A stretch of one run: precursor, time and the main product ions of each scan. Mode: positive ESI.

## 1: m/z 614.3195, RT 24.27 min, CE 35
418.950;663 | 524.240;411 | 550.135;482 | 551.033;111 | 555.785;384 | 568.393;259 | 571.109;199 | 572.764;296 | 577.936;132 | 586.850;999 | 588.609;428 | 595.752;258 | 596.880;672 | 600.301;730

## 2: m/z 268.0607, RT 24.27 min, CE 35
107.094;25 | 212.106;999 | 226.896;195 | 240.157;56 | 250.012;307 | 252.142;56

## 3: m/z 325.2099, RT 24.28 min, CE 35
212.037;32 | 268.201;575 | 269.224;999 | 307.171;24

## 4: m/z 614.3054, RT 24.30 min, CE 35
434.350;148 | 488.084;49 | 522.445;188 | 526.850;121 | 568.077;410 | 573.210;120 | 585.196;126 | 590.786;54 | 594.199;213 | 595.088;381 | 595.878;999 | 597.060;595 | 605.861;126 | 611.702;264

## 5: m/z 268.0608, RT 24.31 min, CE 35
182.091;50 | 212.201;999 | 224.032;22 | 226.830;144 | 244.776;38 | 249.762;234 | 252.129;48 | 252.995;24

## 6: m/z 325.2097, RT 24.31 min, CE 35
212.079;37 | 213.175;29 | 268.149;571 | 269.246;999

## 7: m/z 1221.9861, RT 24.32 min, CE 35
534.321;32 | 663.090;34 | 671.095;26 | 778.191;40 | 865.881;68 | 878.216;289 | 890.102;137 | 891.405;36 | 978.112;192 | 979.061;33 | 990.218;553 | 1090.142;999 | 1091.208;86 | 1204.101;30

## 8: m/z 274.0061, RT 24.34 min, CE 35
147.090;80 | 189.072;75 | 205.124;66 | 217.120;232 | 227.253;94 | 228.903;55 | 229.994;54 | 232.994;999 | 251.050;150 | 255.219;258 | 256.077;310 | 257.224;94 | 258.106;80 | 258.855;50

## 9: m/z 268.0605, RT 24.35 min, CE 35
212.044;999 | 226.924;130 | 250.137;133 | 252.050;63

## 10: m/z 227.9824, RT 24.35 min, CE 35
183.198;21 | 186.876;999 | 210.171;40

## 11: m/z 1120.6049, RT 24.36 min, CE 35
890.164;999 | 900.401;180 | 1105.581;348 | 1110.469;263

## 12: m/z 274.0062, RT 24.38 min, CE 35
135.172;35 | 162.075;92 | 164.008;83 | 174.119;107 | 189.146;50 | 197.051;127 | 199.256;49 | 219.919;164 | 228.894;52 | 230.077;154 | 231.103;106 | 232.962;999 | 255.178;634 | 255.979;650

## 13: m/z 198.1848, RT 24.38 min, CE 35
68.990;502 | 81.012;496 | 83.090;951 | 93.010;511 | 94.963;411 | 96.886;999 | 100.064;312 | 107.037;654 | 110.898;365 | 114.061;359 | 121.061;505 | 128.167;282 | 157.011;310 | 180.048;352

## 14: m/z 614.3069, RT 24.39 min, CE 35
367.200;136 | 485.107;101 | 560.020;632 | 567.696;249 | 570.819;309 | 571.856;448 | 578.691;999 | 581.404;181 | 594.105;857 | 596.069;742 | 596.867;500 | 598.669;749 | 600.081;251 | 612.765;293

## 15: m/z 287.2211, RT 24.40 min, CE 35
121.158;116 | 123.075;102 | 125.120;158 | 187.222;99 | 191.092;130 | 199.203;119 | 217.195;179 | 222.869;215 | 245.862;769 | 259.280;103 | 266.724;190 | 269.275;999 | 270.328;133 | 271.101;390

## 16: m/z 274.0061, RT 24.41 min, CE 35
134.148;45 | 172.856;38 | 179.146;44 | 203.261;60 | 217.235;42 | 218.070;82 | 228.012;67 | 230.092;91 | 231.264;113 | 232.997;999 | 251.023;66 | 251.984;52 | 255.246;338 | 256.162;254

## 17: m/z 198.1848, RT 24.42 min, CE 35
69.019;424 | 81.039;545 | 83.068;999 | 92.991;508 | 94.984;540 | 96.986;989 | 100.089;309 | 107.044;515 | 111.061;277 | 114.122;363 | 121.073;530 | 128.070;318 | 157.010;432 | 180.009;365

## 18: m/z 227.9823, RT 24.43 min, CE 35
186.887;999 | 204.922;27 | 209.928;80

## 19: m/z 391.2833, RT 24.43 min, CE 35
148.909;999 | 149.919;767 | 166.993;421 | 260.008;82 | 260.844;109 | 280.156;226 | 302.867;119 | 311.017;81 | 324.699;83 | 351.041;180 | 359.438;130 | 364.216;109 | 373.769;242 | 374.913;286

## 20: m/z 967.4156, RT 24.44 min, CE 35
926.703;999 | 932.018;608 | 949.651;564 | 950.647;271

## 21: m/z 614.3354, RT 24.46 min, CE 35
503.225;230 | 568.897;810 | 578.960;241 | 590.555;721 | 595.952;880 | 596.725;999 | 597.510;315 | 606.090;229

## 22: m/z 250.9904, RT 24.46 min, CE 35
98.957;50 | 117.087;31 | 137.094;42 | 175.019;147 | 179.990;71 | 207.230;29 | 208.930;380 | 210.058;529 | 223.190;25 | 227.016;88 | 227.979;112 | 232.958;999 | 234.944;120 | 236.007;23

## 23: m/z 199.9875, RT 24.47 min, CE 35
158.852;999 | 182.042;31

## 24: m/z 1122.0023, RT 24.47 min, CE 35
433.891;24 | 666.075;56 | 678.278;50 | 766.244;48 | 767.365;31 | 778.080;277 | 779.105;38 | 789.983;37 | 878.201;145 | 879.045;128 | 890.255;305 | 990.091;999 | 991.242;77 | 1008.277;21

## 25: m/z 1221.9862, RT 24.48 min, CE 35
554.914;30 | 666.026;52 | 767.063;33 | 866.424;80 | 878.204;248 | 879.173;38 | 890.254;98 | 978.126;195 | 979.281;32 | 990.215;500 | 1069.982;48 | 1090.138;999 | 1091.092;42 | 1195.137;32

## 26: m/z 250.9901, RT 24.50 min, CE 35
116.904;94 | 136.064;72 | 174.009;81 | 174.949;195 | 179.887;68 | 181.190;53 | 195.018;100 | 208.835;397 | 210.038;751 | 226.983;162 | 227.938;150 | 232.954;999 | 234.785;190 | 236.032;70

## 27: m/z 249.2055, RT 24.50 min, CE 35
101.022;63 | 114.868;267 | 116.944;107 | 173.055;999 | 175.013;59 | 179.052;22 | 193.108;59 | 204.998;38 | 208.092;47 | 231.101;129

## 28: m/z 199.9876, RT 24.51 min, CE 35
111.147;33 | 112.123;22 | 158.920;999 | 181.808;46

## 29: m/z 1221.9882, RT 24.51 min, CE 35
654.119;32 | 655.195;36 | 666.308;33 | 778.245;37 | 779.238;88 | 858.194;39 | 865.973;78 | 878.008;120 | 890.025;234 | 958.099;50 | 978.161;293 | 990.199;741 | 991.354;61 | 1090.082;999

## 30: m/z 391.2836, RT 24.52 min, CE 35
148.945;999 | 150.054;686 | 167.114;177 | 260.321;49 | 261.031;42 | 279.733;179 | 282.321;174 | 308.208;43 | 346.170;113 | 347.285;199 | 350.916;97 | 363.450;73 | 373.964;201 | 375.058;79

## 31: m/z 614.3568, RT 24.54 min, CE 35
464.695;157 | 515.077;367 | 535.041;204 | 540.109;138 | 554.988;195 | 556.936;421 | 568.758;242 | 572.839;987 | 578.299;999 | 579.696;307 | 585.677;270 | 595.859;522 | 596.746;594 | 597.574;294

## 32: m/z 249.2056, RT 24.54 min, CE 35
101.045;63 | 109.132;36 | 114.900;308 | 117.039;180 | 173.160;999 | 174.832;83 | 193.116;106 | 202.911;85 | 205.093;40 | 207.065;40 | 207.929;42 | 208.859;32 | 231.037;257 | 233.128;40

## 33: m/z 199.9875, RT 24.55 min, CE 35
158.934;999 | 182.009;32

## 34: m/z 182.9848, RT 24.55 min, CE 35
141.898;999

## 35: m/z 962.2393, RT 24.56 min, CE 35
778.071;999 | 873.975;238 | 890.090;615 | 925.901;694

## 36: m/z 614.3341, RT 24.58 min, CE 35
459.468;218 | 484.386;607 | 539.397;269 | 541.970;176 | 567.817;277 | 568.941;303 | 570.318;413 | 572.791;999 | 590.790;370 | 595.886;209 | 596.874;487 | 601.772;450 | 602.553;327 | 606.238;362

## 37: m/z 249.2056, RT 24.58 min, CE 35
101.030;74 | 117.035;190 | 173.118;999 | 175.005;49 | 193.179;55 | 202.939;87 | 207.032;31 | 208.029;38 | 209.089;31 | 218.268;26 | 220.884;49 | 231.003;180 | 232.870;31

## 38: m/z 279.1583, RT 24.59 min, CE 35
148.993;363 | 166.977;185 | 204.942;999 | 232.933;24 | 237.973;472 | 260.768;161 | 261.901;68

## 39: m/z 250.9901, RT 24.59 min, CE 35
117.036;49 | 135.955;59 | 173.997;42 | 175.051;204 | 180.119;62 | 180.974;32 | 207.234;32 | 208.903;403 | 209.982;484 | 226.825;59 | 227.844;135 | 233.061;999 | 233.890;41 | 235.015;93

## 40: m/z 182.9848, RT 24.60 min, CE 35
141.890;999

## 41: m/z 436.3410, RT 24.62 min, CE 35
148.986;48 | 279.049;65 | 390.918;999 | 394.793;32 | 417.829;74 | 418.938;21

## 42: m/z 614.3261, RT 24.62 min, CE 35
291.147;488 | 454.392;301 | 485.837;422 | 509.363;116 | 567.871;999 | 568.893;148 | 571.136;381 | 572.823;352 | 573.687;475 | 595.602;535

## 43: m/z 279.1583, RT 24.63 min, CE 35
149.016;401 | 166.946;240 | 201.146;60 | 204.833;999 | 221.013;22 | 223.022;24 | 233.088;27 | 237.952;707 | 251.239;51 | 255.197;30 | 255.837;37 | 260.878;267

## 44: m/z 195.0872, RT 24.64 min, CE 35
88.962;55 | 124.146;22 | 133.139;29 | 138.083;999 | 151.013;56 | 154.023;24 | 176.990;337 | 178.998;32

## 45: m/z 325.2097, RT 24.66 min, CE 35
211.983;22 | 268.146;383 | 269.227;999

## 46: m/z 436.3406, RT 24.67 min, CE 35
149.079;49 | 390.922;999 | 394.228;36 | 394.927;30 | 417.947;23 | 419.102;32

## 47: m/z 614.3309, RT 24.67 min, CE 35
404.694;290 | 456.212;279 | 500.109;143 | 555.230;200 | 568.057;999 | 569.096;220 | 572.459;605 | 574.190;66 | 577.601;618 | 589.795;423 | 593.446;722 | 595.745;777 | 596.484;180 | 598.837;256

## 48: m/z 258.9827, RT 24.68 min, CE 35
203.190;22 | 217.905;999 | 240.784;67

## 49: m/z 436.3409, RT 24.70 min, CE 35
148.967;33 | 279.035;39 | 389.798;21 | 391.055;999 | 394.781;36 | 418.053;22

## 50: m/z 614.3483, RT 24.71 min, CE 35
538.693;121 | 559.122;288 | 568.322;116 | 573.074;999 | 578.661;249 | 584.812;458 | 593.622;98 | 594.464;76 | 596.028;80 | 596.918;413 | 601.777;275 | 603.920;243

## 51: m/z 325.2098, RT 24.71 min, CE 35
213.131;31 | 268.161;524 | 269.287;999 | 307.036;22

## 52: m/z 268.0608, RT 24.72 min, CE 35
162.145;25 | 193.105;20 | 212.076;999 | 226.978;162 | 247.039;30 | 249.986;260 | 251.078;29 | 252.143;61 | 252.942;76

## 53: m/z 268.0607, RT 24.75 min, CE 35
196.072;51 | 212.073;999 | 226.911;160 | 244.914;64 | 250.009;250 | 252.191;53

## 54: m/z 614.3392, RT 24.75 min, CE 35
221.048;139 | 527.242;207 | 534.798;162 | 567.926;277 | 569.795;127 | 570.499;75 | 572.844;87 | 577.009;57 | 591.465;344 | 595.477;999 | 596.261;318 | 597.778;289 | 599.538;514

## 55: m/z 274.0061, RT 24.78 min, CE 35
149.178;81 | 163.111;105 | 175.172;70 | 176.909;119 | 193.123;105 | 199.169;67 | 229.154;100 | 230.133;85 | 232.898;999 | 250.786;175 | 255.243;664 | 256.042;552 | 257.089;69 | 262.087;101

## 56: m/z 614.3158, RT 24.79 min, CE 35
357.326;139 | 469.209;146 | 534.980;292 | 552.948;92 | 588.711;84 | 589.760;999 | 591.251;124 | 595.774;300 | 596.828;714 | 599.996;420

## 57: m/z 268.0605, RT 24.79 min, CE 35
184.120;22 | 212.068;999 | 226.991;278 | 245.180;35 | 249.896;224 | 252.170;75

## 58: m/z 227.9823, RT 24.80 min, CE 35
186.975;999 | 209.254;26 | 210.182;61

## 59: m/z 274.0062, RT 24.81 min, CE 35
171.131;83 | 212.024;56 | 215.235;95 | 217.077;88 | 228.093;66 | 229.208;121 | 230.167;88 | 232.832;999 | 237.204;51 | 251.068;183 | 253.060;220 | 255.274;478 | 256.242;588 | 261.848;32

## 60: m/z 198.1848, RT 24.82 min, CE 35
69.018;488 | 80.975;440 | 82.979;999 | 86.047;263 | 92.971;525 | 95.031;514 | 97.053;905 | 99.983;319 | 106.904;508 | 111.030;398 | 114.078;300 | 121.059;502 | 157.028;440 | 179.994;348

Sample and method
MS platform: LTQ-FT (Thermo Fisher Scientific)
Sample: blank injection
Title: LC-MS analysis of parsley
